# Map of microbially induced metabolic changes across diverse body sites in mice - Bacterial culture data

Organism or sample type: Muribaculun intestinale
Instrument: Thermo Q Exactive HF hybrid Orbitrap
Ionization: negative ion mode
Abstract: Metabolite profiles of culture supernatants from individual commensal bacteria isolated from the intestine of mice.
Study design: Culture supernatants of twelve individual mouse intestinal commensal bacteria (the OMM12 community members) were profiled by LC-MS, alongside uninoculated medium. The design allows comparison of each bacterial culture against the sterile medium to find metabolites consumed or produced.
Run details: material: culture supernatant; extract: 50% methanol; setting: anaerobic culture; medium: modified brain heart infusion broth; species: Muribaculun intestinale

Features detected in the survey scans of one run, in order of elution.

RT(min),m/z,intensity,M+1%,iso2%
7.13,288.122,1.6e4,-,-
7.13,273.989,1.3e4,-,-
7.13,455.050,1.2e4,-,-
7.14,293.973,7.9e4,-,-
7.14,497.934,1.5e4,-,-
7.14,188.035,1.3e4,-,-
7.15,420.072,3.5e4,-,-
7.15,191.928,1.8e4,-,-
7.17,331.103,5.7e4,-,-
7.17,318.148,2.7e4,-,-
7.19,112.963,8.1e4,-,-
7.19,364.186,2.3e4,23,-
7.19,239.103,2.0e4,-,-
7.20,157.869,1.7e4,-,-
7.20,112.977,1.3e4,-,-
7.21,188.932,5.0e4,-,-
7.21,352.085,3.8e4,-,-
7.21,551.318,1.4e4,-,-
7.21,260.915,1.3e4,-,-
7.22,331.105,1.1e5,-,-
7.22,102.948,9.6e4,-,-
7.22,113.007,7.7e4,-,-
7.22,249.807,6.0e4,-,-
7.22,316.738,5.7e4,-,-
7.22,180.875,2.1e4,-,-
7.22,482.051,1.8e4,19,-
7.22,112.978,1.3e4,-,-
7.23,261.123,4.1e4,15,-
7.23,318.736,2.2e4,-,-
7.24,113.008,6.3e4,-,-
7.24,351.041,5.2e4,10,-
7.24,419.028,2.2e4,-,-
7.24,185.056,2.1e4,-,-
7.24,305.035,1.6e4,-,-
7.24,286.103,1.2e4,-,-
7.26,402.117,2.7e4,-,-
7.26,400.086,1.7e4,-,-
7.26,299.027,1.5e4,-,-
7.26,392.181,1.4e4,-,-
7.27,316.186,5.8e4,15,-
7.27,414.064,2.9e4,15,-
7.27,384.174,1.2e4,-,-
7.27,470.224,1.2e4,-,-
7.28,521.184,4.4e4,21,-
7.28,277.118,3.8e4,21,-
7.28,144.943,3.1e4,-,-
7.29,112.993,1.4e4,-,-
7.29,391.197,1.2e4,-,-
7.31,159.869,9.2e4,-,-
7.31,105.989,6.3e4,-,-
7.31,311.048,5.4e4,14,-
7.31,192.928,4.4e4,-,-
7.31,226.801,4.3e4,-,-
7.31,333.030,3.0e4,-,-
7.31,265.043,1.6e4,-,-
7.31,85.999,1.2e4,-,-
7.32,358.197,7.0e4,15,-
7.32,354.163,3.9e4,12,-
7.32,372.212,3.8e4,19,-
7.32,431.228,2.7e4,27,-
7.32,399.090,1.4e4,-,-
7.32,357.213,1.3e4,25,-
7.32,380.179,1.2e4,-,-
7.32,300.134,1.2e4,-,-
7.33,105.960,3.9e4,-,-
7.34,113.007,5.1e4,-,-
7.34,240.098,1.2e4,-,-
7.37,112.963,5.8e4,-,-
7.37,299.121,3.8e4,17,-
7.37,318.148,1.2e4,-,-
7.38,146.082,3.8e4,-,-
7.38,187.941,2.9e4,-,-
7.38,333.074,2.7e4,-,-
7.38,508.312,2.1e4,35,-
7.38,329.988,2.0e4,-,-
7.38,320.032,1.7e4,-,-
7.38,272.160,1.7e4,-,-
7.38,251.972,1.5e4,-,-
7.38,397.975,1.2e4,-,-
7.39,255.131,5.8e4,13,-
7.39,303.095,3.2e4,12,-
7.39,252.045,2.5e4,-,-
7.39,103.003,1.7e4,-,-
7.39,342.177,1.3e4,-,-
7.39,378.165,1.2e4,-,-
7.40,279.134,8.2e4,16,-
7.40,135.970,4.1e4,-,-
7.40,400.001,2.5e4,17,-
7.40,289.955,1.7e4,-,-
7.40,452.014,1.6e4,-,-
7.40,397.068,1.6e4,-,-
7.40,303.166,1.4e4,-,-
7.40,257.161,1.3e4,-,-
7.40,347.121,1.3e4,-,-
7.40,286.956,1.2e4,-,-
7.40,306.011,1.2e4,-,-
7.42,84.990,8.0e4,-,-
7.42,332.014,6.9e4,12,9
7.42,384.027,6.5e4,15,-
7.42,465.171,6.1e4,23,8
7.42,455.100,6.1e4,15,-
7.42,325.995,5.5e4,14,11
7.42,399.094,3.4e4,-,-
7.42,238.024,3.0e4,-,-
7.42,270.035,2.8e4,-,-
7.42,202.048,2.7e4,-,-
7.42,112.963,2.3e4,-,-
7.42,533.158,1.8e4,23,-
7.42,156.063,1.7e4,-,-
7.42,142.981,1.7e4,-,-
7.42,451.108,1.7e4,-,-
7.42,332.107,1.6e4,-,-
7.42,347.977,1.5e4,-,-
7.42,405.103,1.4e4,-,-
7.42,377.084,1.3e4,-,-
7.43,320.160,1.0e5,19,-
7.43,341.107,7.7e4,13,-
7.43,153.032,2.4e4,-,-
7.43,140.985,1.7e4,-,-
7.43,348.158,1.6e4,-,-
7.43,560.274,1.5e4,-,-
7.43,388.147,1.4e4,-,-
7.43,119.976,1.2e4,-,-
7.44,179.055,8.9e4,-,-
7.44,161.045,7.3e4,6,12
7.44,101.024,2.1e4,-,-
7.45,202.127,3.0e4,-,-
7.45,401.239,1.2e4,-,-
7.47,98.972,3.5e4,-,-
7.47,398.189,2.8e4,17,-
7.47,184.072,2.4e4,-,-
7.47,286.103,2.1e4,-,-
7.47,350.171,2.0e4,16,-
7.47,297.144,1.7e4,-,-
7.48,215.053,7.5e4,7,-
7.48,113.007,3.1e4,-,-
7.48,595.271,2.5e4,37,-
7.48,587.266,1.9e4,27,-
7.49,213.124,5.2e4,12,-
7.49,545.281,1.5e4,30,-
7.51,265.118,8.0e4,12,-
7.51,192.928,3.4e4,-,-
7.51,469.115,1.2e4,-,-
7.52,401.128,1.1e5,16,-
7.52,134.865,7.0e4,-,-
7.52,136.862,4.5e4,-,-
7.52,153.032,3.8e4,-,-
7.52,457.192,1.2e4,-,-
7.53,134.864,1.0e5,-,-
7.53,159.869,7.6e4,-,-
7.53,749.349,3.4e4,-,-
7.53,245.095,2.7e4,12,-
7.53,157.869,1.7e4,-,-
7.54,373.004,3.1e4,-,-
7.56,372.212,3.5e4,18,-
7.56,304.132,2.3e4,-,-
7.57,332.099,9.1e4,10,-
7.58,247.809,1.1e5,-,-
7.58,166.054,8.4e4,6,-
7.58,284.098,4.6e4,-,-
7.58,328.044,4.0e4,-,-
7.58,291.145,4.0e4,-,-
7.58,392.181,3.5e4,17,-
7.58,337.150,3.0e4,-,-
7.58,210.124,2.0e4,-,-
7.59,113.008,6.3e4,-,-
7.59,249.807,5.3e4,-,-
7.61,112.963,5.5e4,-,-
7.61,193.072,3.6e4,10,-
7.61,561.276,1.4e4,-,-
7.63,112.963,6.9e4,-,-
7.63,332.920,4.6e4,6,7
7.63,210.087,4.4e4,9,-
7.63,113.008,3.8e4,-,-
7.63,344.181,3.6e4,-,-
7.63,372.212,2.6e4,-,-
7.63,400.907,2.6e4,-,-
7.63,429.233,1.6e4,-,-
7.63,112.993,1.3e4,-,-
7.63,112.978,1.3e4,-,-
7.63,112.975,1.2e4,-,-
7.64,384.934,7.6e4,6,-
7.64,265.118,7.2e4,13,-
7.64,452.921,4.0e4,8,-
7.64,409.244,2.5e4,21,-
7.64,520.908,1.9e4,-,-
7.64,470.223,1.4e4,23,-
7.64,536.882,1.3e4,-,-
7.66,523.250,9.5e4,21,-
7.66,272.160,7.1e4,13,-
7.66,628.261,3.2e4,28,-
7.66,468.895,1.6e4,-,-
7.66,591.237,1.3e4,32,-
7.66,348.158,1.2e4,-,-
7.67,114.055,7.6e4,4,-
7.67,257.077,6.8e4,9,-
7.67,516.247,6.7e4,21,6
7.67,112.963,6.1e4,-,-
7.67,182.043,5.2e4,-,-
7.67,84.990,4.6e4,-,-
